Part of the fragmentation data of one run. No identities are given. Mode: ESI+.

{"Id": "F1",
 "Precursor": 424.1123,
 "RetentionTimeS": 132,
 "peaks": {"84.0441": 200, "114.0017": 146, "140.0168": 113, "156.0108": 108, "174.0231": 135, "192.0329": 622, "214.0186": 237, "259.0394": 755, "260.0222": 219, "260.0443": 113, "277.0518": 340, "295.0603": 999, "296.0611": 163, "349.0689": 340}}

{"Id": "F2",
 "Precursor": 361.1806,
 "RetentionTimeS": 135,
 "peaks": {"84.0442": 550, "86.0322": 203, "86.0579": 532, "104.0613": 209, "139.0501": 215, "145.0508": 413, "170.0783": 437, "241.0757": 341, "246.9607": 245, "280.0951": 221, "294.1085": 221, "317.1183": 341, "326.1294": 341, "343.1613": 999}}

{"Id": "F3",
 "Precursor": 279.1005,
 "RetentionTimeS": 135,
 "peaks": {"135.9429": 155, "136.9548": 416, "148.9893": 294, "149.0215": 999, "150.0758": 254, "153.9563": 644, "176.9847": 877, "178.9948": 277, "194.9931": 132, "195.0277": 148, "197.0108": 294, "199.9993": 141, "203.0044": 153, "219.0559": 642}}

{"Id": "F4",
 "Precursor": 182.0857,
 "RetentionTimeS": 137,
 "peaks": {"91.0542": 843, "92.0571": 92, "95.0497": 279, "103.0547": 44, "107.0490": 193, "109.0660": 45, "118.0663": 49, "119.0489": 517, "123.0440": 655, "124.0489": 66, "136.0758": 999, "137.0789": 137, "147.0437": 209, "165.0564": 209}}

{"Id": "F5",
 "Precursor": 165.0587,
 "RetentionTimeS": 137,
 "peaks": {"77.0390": 113, "91.0534": 262, "92.0572": 98, "95.0493": 616, "107.0510": 98, "107.0584": 86, "109.0619": 117, "119.0485": 401, "120.0517": 184, "121.0636": 110, "123.0437": 999, "123.0631": 239, "124.0479": 135, "147.0412": 68}}

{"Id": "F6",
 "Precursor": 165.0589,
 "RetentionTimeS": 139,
 "peaks": {"77.0402": 54, "91.0543": 355, "91.0614": 100, "94.0431": 100, "94.8630": 42, "95.0495": 908, "96.0521": 102, "103.0565": 163, "105.0451": 54, "119.0481": 595, "123.0438": 999, "124.0485": 108, "137.0728": 40, "147.0419": 57}}

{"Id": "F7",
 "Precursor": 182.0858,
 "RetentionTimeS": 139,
 "peaks": {"91.0542": 823, "92.0577": 90, "95.0489": 229, "107.0489": 185, "118.0653": 46, "119.0489": 497, "120.0526": 68, "123.0443": 646, "123.0691": 33, "124.0469": 50, "136.0760": 999, "137.0804": 120, "147.0442": 193, "165.0551": 114}}

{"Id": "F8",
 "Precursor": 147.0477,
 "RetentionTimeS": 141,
 "peaks": {"84.0460": 100, "91.0535": 999, "91.0686": 156, "92.0557": 209, "97.0049": 120, "103.0565": 92, "107.9526": 112, "119.0476": 907, "119.0564": 293, "119.0672": 241, "119.0944": 144, "120.0517": 80, "130.0277": 80, "135.0520": 100}}

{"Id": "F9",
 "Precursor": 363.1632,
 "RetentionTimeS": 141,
 "peaks": {"91.0544": 133, "95.0489": 57, "119.0487": 198, "123.0441": 290, "136.0760": 673, "137.0797": 44, "147.0441": 137, "165.0545": 749, "165.0787": 53, "166.0602": 29, "182.0812": 999, "182.1025": 76, "183.0867": 108}}

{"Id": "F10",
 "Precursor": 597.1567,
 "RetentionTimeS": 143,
 "peaks": {"165.0579": 131, "182.0809": 196, "208.0001": 145, "254.0159": 180, "326.0668": 208, "342.0202": 231, "372.0652": 131, "372.0841": 182, "417.0694": 999, "418.0704": 191, "418.0832": 168, "418.0988": 142, "419.0744": 124, "468.2264": 226}}

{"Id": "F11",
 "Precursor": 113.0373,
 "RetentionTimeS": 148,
 "peaks": {"72.0133": 89, "96.0070": 999, "113.0339": 425}}

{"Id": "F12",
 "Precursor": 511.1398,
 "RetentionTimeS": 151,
 "peaks": {"217.0444": 120, "267.0610": 999, "269.0663": 101, "282.9538": 89, "291.9126": 101, "308.9374": 111, "322.1029": 92, "327.1088": 95, "358.0123": 95, "367.9839": 111, "371.8763": 104, "452.8898": 89, "493.0284": 92, "496.8894": 114}}

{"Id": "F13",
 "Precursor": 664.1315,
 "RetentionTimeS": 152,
 "peaks": {"113.0339": 112, "136.0621": 999, "137.0658": 180, "283.0390": 177, "316.9967": 112, "340.1239": 106, "348.0646": 143, "370.8261": 128, "399.3863": 162, "428.0208": 162, "428.0398": 255, "524.0610": 361, "524.0930": 137, "664.1290": 268}}

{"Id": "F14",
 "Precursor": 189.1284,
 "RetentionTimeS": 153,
 "peaks": {"83.0609": 126, "84.0447": 999, "85.0284": 237, "91.0547": 225, "118.0890": 122, "123.0576": 111, "129.9597": 122, "130.0510": 276, "135.9769": 126, "141.0229": 122, "143.1157": 103, "164.0124": 107, "172.0927": 233, "177.0784": 118}}

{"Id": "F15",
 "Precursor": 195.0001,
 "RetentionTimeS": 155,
 "peaks": {"87.9655": 134, "107.0480": 847, "111.0474": 129, "117.0764": 124, "117.9642": 115, "135.0218": 120, "135.0444": 999, "136.0483": 120, "138.0663": 157, "149.1070": 110, "151.0894": 101, "177.0540": 106, "184.9830": 106, "190.9792": 129}}

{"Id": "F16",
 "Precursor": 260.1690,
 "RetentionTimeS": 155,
 "peaks": {"81.0310": 321, "84.0464": 660, "90.9479": 460, "130.0505": 704, "147.0688": 582, "147.0770": 999, "147.0900": 417, "158.9751": 443, "159.9702": 799, "176.9860": 921, "180.9762": 400, "182.9823": 487, "185.9845": 539, "219.0210": 391}}

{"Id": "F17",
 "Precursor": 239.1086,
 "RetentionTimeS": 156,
 "peaks": {"84.0448": 678, "85.0476": 130, "92.0497": 98, "108.0498": 122, "109.0536": 120, "110.0605": 999, "111.0629": 85, "115.0519": 101, "130.0527": 382, "176.0730": 120, "192.0668": 173, "220.0587": 114, "220.0624": 119, "222.0766": 560}}

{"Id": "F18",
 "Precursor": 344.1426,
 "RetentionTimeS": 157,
 "peaks": {"95.0491": 157, "119.0458": 77, "136.0807": 92, "146.0604": 77, "148.0728": 163, "165.0531": 121, "180.1267": 69, "194.0772": 105, "280.1201": 364, "281.1247": 155, "308.1136": 612, "308.1287": 96, "326.1199": 999, "326.1476": 178}}

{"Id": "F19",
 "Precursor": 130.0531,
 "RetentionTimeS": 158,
 "peaks": {"84.0450": 999, "86.0975": 266, "93.0564": 282}}

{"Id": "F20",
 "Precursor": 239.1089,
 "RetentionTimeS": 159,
 "peaks": {"84.0445": 521, "92.0500": 33, "108.0439": 83, "110.0601": 999, "111.0632": 57, "121.0378": 28, "130.0504": 255, "130.0612": 65, "175.0870": 72, "176.0727": 31, "193.0988": 69, "221.0942": 60, "222.0765": 520, "223.0818": 66}}

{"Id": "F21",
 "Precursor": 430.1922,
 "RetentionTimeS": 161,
 "peaks": {"92.0476": 675, "121.0759": 583, "136.0618": 620, "164.0681": 759, "177.0571": 574, "187.1147": 611, "208.0562": 564, "256.0818": 786, "266.1164": 537, "267.1151": 518, "376.1335": 546, "394.1632": 999, "394.1919": 527, "412.1697": 786}}

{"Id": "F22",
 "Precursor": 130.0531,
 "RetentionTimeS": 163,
 "peaks": {"72.9360": 50, "84.0436": 999, "85.0440": 358, "90.9479": 138, "91.0560": 132, "102.0550": 170}}

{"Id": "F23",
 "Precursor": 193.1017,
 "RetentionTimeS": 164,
 "peaks": {"84.0460": 114, "89.0412": 110, "105.0709": 85, "107.0490": 274, "110.0597": 288, "114.9511": 110, "125.0045": 117, "131.9743": 110, "134.0576": 92, "135.0436": 999, "136.9694": 78, "148.0714": 96, "168.9801": 78, "176.0695": 107}}

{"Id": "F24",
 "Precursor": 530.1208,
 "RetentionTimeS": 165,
 "peaks": {"109.0516": 286, "175.0881": 461, "209.9862": 373, "214.9856": 466, "252.0185": 621, "280.0323": 281, "349.0735": 310, "422.0648": 999, "440.1091": 791, "442.0769": 388, "443.0728": 446, "461.0881": 529, "486.1202": 543, "513.1007": 306}}

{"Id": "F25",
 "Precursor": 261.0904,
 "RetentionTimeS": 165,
 "peaks": {"90.9479": 322, "118.9439": 525, "146.9752": 457, "147.0709": 584, "159.9676": 669, "159.9718": 719, "161.9721": 296, "176.9793": 423, "178.9988": 999, "192.9943": 533, "207.0188": 305, "207.0320": 330, "219.0132": 288, "243.0810": 398}}

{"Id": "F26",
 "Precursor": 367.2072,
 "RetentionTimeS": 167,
 "peaks": {"84.0797": 999, "105.0741": 462, "118.0857": 984, "129.1048": 537, "146.0590": 492, "168.1116": 447, "204.1260": 447, "215.0845": 477, "231.8882": 462, "244.9561": 492, "275.1519": 552, "314.1006": 492, "328.6888": 626, "337.8747": 567}}

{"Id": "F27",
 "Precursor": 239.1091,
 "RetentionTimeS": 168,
 "peaks": {"84.0444": 542, "85.0478": 38, "102.0543": 79, "108.0425": 63, "110.0602": 999, "111.0634": 31, "130.0504": 338, "130.0650": 48, "175.0883": 40, "176.0735": 31, "176.0887": 34, "222.0767": 404, "222.0944": 67, "223.0798": 75}}

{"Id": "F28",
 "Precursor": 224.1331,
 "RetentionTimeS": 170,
 "peaks": {"91.0529": 390, "93.0685": 498, "95.0497": 119, "103.0598": 150, "107.0490": 163, "119.0439": 127, "119.0495": 134, "121.0707": 359, "143.0340": 150, "162.0568": 148, "165.0532": 999, "176.0724": 116, "181.0874": 95, "191.0618": 95}}

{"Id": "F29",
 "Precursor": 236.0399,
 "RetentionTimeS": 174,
 "peaks": {"97.0124": 254, "116.9656": 415, "121.0417": 238, "125.0035": 960, "132.9751": 277, "135.9643": 476, "153.0015": 561, "153.9498": 338, "158.9730": 392, "176.9848": 999, "179.1050": 254, "190.0991": 315, "193.0177": 277, "193.1113": 292}}

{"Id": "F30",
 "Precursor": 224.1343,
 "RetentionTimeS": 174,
 "peaks": {"79.0561": 140, "91.0542": 999, "93.0694": 985, "99.0403": 112, "118.0624": 112, "119.0442": 161, "121.0635": 666, "156.0060": 109, "161.9643": 112, "165.0529": 915, "166.0636": 112, "178.1352": 130, "179.0312": 112, "208.0597": 203}}

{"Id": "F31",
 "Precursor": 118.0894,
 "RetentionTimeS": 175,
 "peaks": {"91.0524": 261, "111.9477": 81, "115.0397": 62, "115.0594": 50, "118.0859": 999}}

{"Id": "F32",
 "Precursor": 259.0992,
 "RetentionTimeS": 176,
 "peaks": {"84.0440": 999, "102.0556": 169, "113.9585": 92, "130.0494": 518, "130.0713": 108, "131.0559": 92, "136.9565": 125, "147.0776": 143, "148.0605": 666, "148.0732": 98, "159.9704": 282, "176.9842": 277, "194.9931": 195, "241.0822": 366}}

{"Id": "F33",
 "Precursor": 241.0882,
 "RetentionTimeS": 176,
 "peaks": {"107.0479": 241, "110.0591": 999, "131.0386": 284, "136.9515": 241, "154.9619": 284, "159.9709": 387, "166.0952": 301, "176.9868": 276, "178.0637": 250, "196.0967": 353, "197.9833": 267, "199.0466": 250, "201.0429": 250, "222.0787": 560}}

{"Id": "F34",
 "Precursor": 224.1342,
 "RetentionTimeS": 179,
 "peaks": {"84.9593": 121, "91.0563": 402, "93.0700": 319, "118.0401": 217, "119.0500": 156, "121.0642": 431, "121.0787": 109, "122.0831": 128, "132.0763": 112, "165.0551": 999, "166.0580": 249, "206.1167": 115, "206.1277": 112, "207.9449": 112}}

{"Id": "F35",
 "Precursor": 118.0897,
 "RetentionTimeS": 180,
 "peaks": {"73.0955": 33, "78.0832": 33, "118.0863": 999}}

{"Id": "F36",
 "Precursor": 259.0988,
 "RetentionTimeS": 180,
 "peaks": {"84.0436": 519, "114.0902": 528, "130.0482": 252, "130.0564": 159, "131.1191": 999, "148.0614": 224, "155.1193": 485, "177.9796": 207, "197.0079": 171, "197.1300": 350, "203.9956": 207, "242.1491": 152, "243.1339": 297, "244.1337": 166}}

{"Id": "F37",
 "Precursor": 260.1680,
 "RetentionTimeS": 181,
 "peaks": {"84.0471": 629, "96.0440": 206, "114.0910": 999, "130.0509": 388, "131.1180": 777, "138.0932": 255, "148.9890": 204, "153.9542": 358, "155.1182": 136, "159.9711": 241, "176.9867": 342, "177.9774": 145, "194.9980": 150, "197.1302": 823}}

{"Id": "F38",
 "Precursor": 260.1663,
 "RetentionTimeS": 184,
 "peaks": {"84.0444": 112, "96.0420": 110, "114.0909": 999, "118.9411": 93, "131.1168": 560, "138.0908": 186, "155.1150": 164, "159.9692": 128, "176.9846": 200, "197.1286": 530, "197.1475": 138, "198.1332": 147, "243.1357": 298, "244.1442": 93}}

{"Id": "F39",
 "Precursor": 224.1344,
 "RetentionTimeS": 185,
 "peaks": {"79.0541": 223, "79.0806": 100, "91.0552": 999, "93.0697": 425, "93.0786": 137, "116.0319": 83, "121.0627": 314, "148.0919": 86, "150.9690": 83, "163.0649": 80, "165.0544": 953, "165.0773": 117, "166.0596": 185, "176.1629": 80}}

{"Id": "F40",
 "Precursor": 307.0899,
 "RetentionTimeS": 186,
 "peaks": {"84.0446": 999, "85.0389": 271, "130.0491": 500, "142.0494": 236, "177.0302": 513, "179.0472": 642, "179.0502": 709, "185.0358": 288, "209.0053": 238, "210.0075": 154, "231.0425": 425, "233.0568": 330, "235.0202": 348, "243.0435": 286}}

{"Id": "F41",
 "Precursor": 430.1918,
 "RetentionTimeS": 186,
 "peaks": {"84.0432": 79, "92.0496": 58, "104.0464": 65, "121.0767": 650, "137.0720": 72, "186.1038": 73, "187.0870": 54, "232.1082": 317, "248.1012": 74, "250.1193": 999, "250.1406": 92, "251.1243": 63, "266.1132": 309, "266.1364": 81}}

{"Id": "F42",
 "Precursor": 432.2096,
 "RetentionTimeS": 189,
 "peaks": {"84.0449": 55, "104.0500": 64, "106.0646": 36, "121.0763": 464, "122.0783": 35, "137.0711": 38, "186.1045": 47, "187.0869": 68, "232.1080": 276, "233.0925": 86, "233.1113": 74, "250.1187": 999, "251.1221": 150, "266.1158": 58}}

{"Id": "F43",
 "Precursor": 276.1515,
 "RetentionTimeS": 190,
 "peaks": {"90.9465": 197, "135.9456": 113, "148.9908": 178, "149.0238": 142, "153.9565": 254, "174.9905": 208, "176.9843": 999, "177.0016": 174, "177.0185": 89, "177.9854": 92, "194.9960": 372, "219.0619": 90, "236.0289": 100, "238.0488": 152}}

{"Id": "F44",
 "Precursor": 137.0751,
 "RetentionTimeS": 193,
 "peaks": {"78.0507": 255, "80.0514": 180, "92.0483": 999, "93.0047": 90, "105.0427": 285, "121.0501": 233, "135.0592": 436}}

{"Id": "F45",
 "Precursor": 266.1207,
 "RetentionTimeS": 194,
 "peaks": {"84.0445": 639, "92.0494": 557, "109.0762": 95, "120.0444": 318, "121.0515": 224, "130.0501": 422, "130.0638": 190, "131.0613": 92, "137.0710": 999, "138.0759": 105, "147.0914": 184, "175.0865": 658, "203.0824": 451, "248.1041": 110}}

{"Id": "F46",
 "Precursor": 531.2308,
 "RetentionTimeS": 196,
 "peaks": {"84.0454": 46, "92.0493": 24, "120.0453": 54, "121.0527": 42, "130.0504": 71, "130.0725": 22, "137.0719": 180, "147.0920": 40, "175.0860": 99, "203.0827": 111, "249.0889": 84, "266.1141": 999, "266.1385": 141, "267.1157": 119}}

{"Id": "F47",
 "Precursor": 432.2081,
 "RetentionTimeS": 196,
 "peaks": {"84.0441": 38, "104.0503": 23, "121.0766": 415, "130.0497": 36, "159.0913": 31, "186.1041": 38, "187.0886": 66, "232.1088": 252, "232.1384": 30, "233.0896": 45, "233.1142": 50, "250.1191": 999, "250.1697": 28, "251.1245": 94}}

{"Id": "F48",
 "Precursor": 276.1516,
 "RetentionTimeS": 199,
 "peaks": {"132.9922": 137, "136.9578": 110, "148.9908": 219, "153.9531": 139, "161.0700": 134, "167.0012": 115, "176.9833": 999, "179.0012": 155, "194.9962": 250, "203.0002": 184, "205.0127": 147, "212.1267": 125, "230.1388": 292, "258.1361": 147}}

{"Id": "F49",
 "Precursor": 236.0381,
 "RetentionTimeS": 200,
 "peaks": {"88.9661": 212, "94.0663": 224, "118.0940": 200, "121.0787": 224, "125.0028": 666, "134.9894": 369, "135.9690": 248, "136.9533": 230, "137.0967": 206, "152.9921": 285, "153.0072": 182, "176.9859": 999, "177.9789": 339, "193.0272": 333}}

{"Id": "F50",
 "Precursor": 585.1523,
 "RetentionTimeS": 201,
 "peaks": {"160.9920": 216, "256.0353": 453, "264.0279": 201, "266.1134": 834, "287.1719": 180, "338.0385": 268, "363.0875": 180, "380.9789": 237, "420.0815": 268, "420.1101": 190, "449.0635": 206, "567.1207": 391, "568.1476": 258, "585.1489": 999}}

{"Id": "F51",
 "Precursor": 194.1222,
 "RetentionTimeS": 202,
 "peaks": {"105.0697": 414, "107.0479": 650, "107.9542": 211, "108.0528": 260, "134.0647": 219, "135.0451": 707, "135.0582": 503, "138.0649": 634, "139.0700": 227, "148.0155": 252, "148.9874": 235, "150.0881": 244, "188.9285": 235, "194.1183": 999}}

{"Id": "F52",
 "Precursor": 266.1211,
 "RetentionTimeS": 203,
 "peaks": {"84.0443": 604, "92.0497": 402, "109.0752": 107, "120.0444": 305, "121.0506": 141, "130.0504": 414, "130.0651": 100, "137.0716": 999, "147.0902": 162, "175.0870": 773, "203.0804": 475, "204.0825": 87, "248.1035": 148, "249.0856": 105}}

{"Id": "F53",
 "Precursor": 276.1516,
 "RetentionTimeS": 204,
 "peaks": {"133.0099": 109, "136.9547": 164, "148.9861": 121, "153.9561": 231, "154.9677": 114, "158.9746": 255, "173.0547": 124, "176.9849": 999, "178.9995": 230, "194.9919": 207, "202.9963": 224, "230.1333": 181, "236.0362": 147, "258.1304": 160}}

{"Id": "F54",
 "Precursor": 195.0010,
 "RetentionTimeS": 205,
 "peaks": {"77.0370": 131, "79.0547": 83, "103.0549": 112, "107.0517": 358, "121.0585": 89, "135.0453": 999, "135.0663": 83, "136.0466": 109, "138.0663": 86, "139.0646": 77, "141.0138": 70, "141.1265": 80, "141.9534": 80, "175.0189": 89}}

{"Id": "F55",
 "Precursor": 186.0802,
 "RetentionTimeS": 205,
 "peaks": {"112.0757": 979, "116.9754": 305, "132.9645": 396, "134.9684": 188, "137.0483": 182, "138.9725": 162, "140.0701": 999, "140.0811": 350, "141.0751": 246, "146.9595": 169, "149.0267": 162, "151.9789": 201, "160.9625": 169, "174.0219": 169}}

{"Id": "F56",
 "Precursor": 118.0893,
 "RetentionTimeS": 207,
 "peaks": {"70.8347": 58, "105.0382": 375, "118.0864": 999}}

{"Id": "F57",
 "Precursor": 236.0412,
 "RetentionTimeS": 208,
 "peaks": {"125.0028": 999, "134.9845": 250, "136.9533": 307, "143.0114": 243, "150.9685": 371, "152.9970": 635, "157.0498": 264, "175.0200": 335, "176.9809": 763, "186.9935": 235, "190.9941": 228, "193.0275": 535, "194.9929": 535, "204.9601": 243}}

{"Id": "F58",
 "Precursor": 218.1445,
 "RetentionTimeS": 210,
 "peaks": {"85.0284": 594, "102.9508": 146, "114.9861": 247, "118.9424": 242, "132.9930": 188, "136.9533": 184, "148.9891": 757, "152.9940": 150, "153.9514": 209, "154.9674": 468, "162.9681": 226, "176.9835": 999, "177.0072": 217, "218.1429": 263}}

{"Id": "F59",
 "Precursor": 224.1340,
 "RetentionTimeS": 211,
 "peaks": {"77.0384": 110, "79.0530": 136, "90.0450": 101, "91.0548": 524, "93.0682": 214, "93.0745": 107, "93.0828": 136, "95.0500": 177, "103.0561": 122, "121.0649": 559, "121.0788": 174, "165.0545": 999, "165.0709": 165, "166.0557": 145}}

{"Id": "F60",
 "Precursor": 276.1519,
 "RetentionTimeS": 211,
 "peaks": {"132.9968": 126, "149.0173": 128, "149.0277": 244, "163.9753": 152, "176.9848": 999, "177.0035": 197, "178.9967": 201, "194.9941": 343, "196.0029": 144, "202.9994": 213, "221.0038": 104, "230.1387": 201, "236.0344": 106, "236.0522": 106}}
